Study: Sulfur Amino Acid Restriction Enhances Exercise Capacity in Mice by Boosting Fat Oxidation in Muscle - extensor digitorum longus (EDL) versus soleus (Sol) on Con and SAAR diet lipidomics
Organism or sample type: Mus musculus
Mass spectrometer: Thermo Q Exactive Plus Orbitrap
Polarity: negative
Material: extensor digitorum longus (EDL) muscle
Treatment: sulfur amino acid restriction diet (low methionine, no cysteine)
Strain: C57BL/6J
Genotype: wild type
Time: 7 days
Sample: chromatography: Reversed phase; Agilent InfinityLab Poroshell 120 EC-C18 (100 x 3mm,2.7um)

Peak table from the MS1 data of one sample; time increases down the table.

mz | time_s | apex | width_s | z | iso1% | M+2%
713.584 | 622 | 1.2e5 | 11 | - | - | -
497.291 | 624 | 3.7e5 | 8 | 1 | 36 | -
368.316 | 624 | 1.3e5 | 10 | - | - | -
409.236 | 625 | 2.3e5 | 11 | - | - | -
283.243 | 625 | 1.2e5 | 7 | - | - | -
461.348 | 627 | 3.8e5 | 11 | 1 | 26 | -
975.548 | 627 | 3.7e5 | 10 | 1 | 55 | -
361.236 | 627 | 3.6e5 | 11 | 1 | 22 | -
349.158 | 627 | 3.3e5 | 11 | 1 | 20 | -
963.585 | 627 | 1.6e5 | 13 | 1 | 62 | -
337.194 | 627 | 1.6e5 | 10 | - | - | -
872.566 | 627 | 1.5e5 | 24 | 1 | 39 | -
773.642 | 627 | 1.0e5 | 20 | 1 | 54 | -
837.511 | 627 | 9.8e4 | 43 | - | - | -
854.520 | 628 | 6.3e5 | 32 | 1 | 51 | -
341.306 | 628 | 1.7e5 | 36 | - | - | -
584.454 | 628 | 1.4e5 | 24 | - | - | -
776.621 | 628 | 1.3e5 | 52 | - | - | -
425.364 | 628 | 1.1e5 | 35 | - | - | -
437.305 | 628 | 9.8e4 | 16 | - | - | -
482.068 | 630 | 3.3e5 | 10 | 1 | 23 | 69
433.332 | 630 | 1.3e5 | 16 | - | - | -
295.264 | 631 | 4.7e5 | 14 | 1 | 24 | -
732.295 | 631 | 4.3e5 | 8 | 1 | 32 | -
836.509 | 631 | 1.8e5 | 49 | - | - | -
339.233 | 631 | 1.4e5 | 21 | - | - | -
365.306 | 631 | 1.0e5 | 63 | - | - | -
661.470 | 632 | 2.7e5 | 8 | 1 | 51 | -
743.475 | 632 | 1.3e5 | 8 | 1 | 52 | -
315.233 | 634 | 1.0e6 | 25 | 1 | 21 | -
427.234 | 634 | 8.5e5 | 10 | 1 | 29 | -
467.411 | 634 | 4.1e5 | 13 | 1 | 34 | -
471.260 | 634 | 1.8e5 | 10 | - | - | -
444.225 | 634 | 1.2e5 | 8 | - | - | -
421.202 | 634 | 1.1e5 | 10 | - | - | -
697.469 | 634 | 1.1e5 | 10 | - | - | -
473.378 | 634 | 9.9e4 | 13 | - | - | -
763.466 | 635 | 1.0e6 | 7 | 1 | 58 | 29
861.502 | 635 | 5.3e5 | 10 | 1 | 57 | 19
669.459 | 635 | 4.1e5 | 10 | 1 | 44 | -
770.663 | 635 | 2.2e5 | 13 | 1 | 43 | -
767.689 | 635 | 1.9e5 | 11 | 1 | 50 | -
651.486 | 635 | 1.2e5 | 8 | - | - | -
381.464 | 635 | 1.2e5 | 7 | - | - | -
638.472 | 635 | 1.2e5 | 20 | - | - | -
341.270 | 637 | 9.5e5 | 11 | 1 | 24 | -
581.479 | 637 | 4.1e5 | 21 | 1 | 37 | -
670.409 | 637 | 1.8e5 | 10 | - | - | -
415.322 | 637 | 1.3e5 | 17 | - | - | -
864.476 | 637 | 1.3e5 | 7 | - | - | -
791.451 | 638 | 1.0e6 | 11 | 1 | 44 | 41
755.475 | 638 | 9.8e5 | 11 | 1 | 45 | 13
818.469 | 638 | 7.1e5 | 10 | 1 | 45 | 17
220.147 | 638 | 6.2e5 | 14 | 1 | 12 | -
551.468 | 638 | 3.3e5 | 24 | 1 | 42 | -
268.237 | 638 | 2.6e5 | 17 | - | - | -
383.354 | 638 | 1.4e5 | 18 | - | - | -
869.468 | 638 | 1.3e5 | 10 | - | - | -
201.802 | 638 | 1.1e5 | 53 | - | - | -
915.458 | 638 | 1.0e5 | 7 | - | - | -
665.501 | 639 | 2.4e5 | 11 | 1 | 55 | -
586.469 | 639 | 1.8e5 | 14 | - | - | -
341.248 | 639 | 1.6e5 | 13 | - | - | -
643.438 | 639 | 1.6e5 | 13 | - | - | -
507.369 | 639 | 1.1e5 | 10 | - | - | -
523.473 | 641 | 4.5e5 | 13 | 1 | 39 | -
553.484 | 641 | 3.4e5 | 15 | 1 | 38 | -
949.605 | 641 | 2.9e5 | 10 | 1 | 64 | -
766.614 | 641 | 2.2e5 | 11 | - | - | -
887.620 | 641 | 1.6e5 | 10 | 1 | 60 | -
699.190 | 642 | 9.1e5 | 13 | 1 | 33 | 61
753.280 | 642 | 4.8e5 | 17 | 1 | 39 | -
365.268 | 642 | 2.2e5 | 13 | - | - | -
481.113 | 642 | 1.2e5 | 13 | - | - | -
679.422 | 642 | 1.2e5 | 7 | - | - | -
469.332 | 642 | 1.1e5 | 14 | - | - | -
478.253 | 642 | 1.1e5 | 107 | - | - | -
519.312 | 644 | 7.2e5 | 8 | 1 | 37 | -
607.474 | 644 | 6.9e5 | 10 | 1 | 39 | 22
399.221 | 644 | 6.7e5 | 13 | 1 | 27 | -
467.239 | 644 | 6.6e5 | 15 | 1 | 31 | -
361.192 | 644 | 4.9e5 | 17 | 1 | 24 | 38
441.267 | 644 | 4.2e5 | 7 | 1 | 29 | -
711.458 | 644 | 3.8e5 | 11 | 1 | 53 | -
388.211 | 644 | 3.5e5 | 13 | - | - | -
994.523 | 644 | 3.0e5 | 10 | 1 | 53 | -
999.560 | 644 | 2.7e5 | 11 | - | - | -
304.066 | 644 | 2.5e5 | 13 | 3 | 51 | -
955.677 | 644 | 2.2e5 | 7 | 1 | 57 | -
587.505 | 644 | 2.0e5 | 8 | 1 | 56 | -
532.213 | 644 | 2.0e5 | 10 | 1 | 34 | -
549.242 | 644 | 1.9e5 | 14 | 1 | 40 | -
483.314 | 644 | 1.8e5 | 10 | - | - | -
737.285 | 644 | 1.8e5 | 18 | - | - | -
511.400 | 644 | 1.7e5 | 13 | - | - | -
355.322 | 644 | 1.7e5 | 36 | - | - | -
978.526 | 644 | 1.7e5 | 10 | 1 | 53 | -
371.221 | 644 | 1.5e5 | 11 | - | - | -
470.086 | 644 | 1.1e5 | 11 | - | - | -
579.499 | 644 | 1.0e5 | 17 | - | - | -
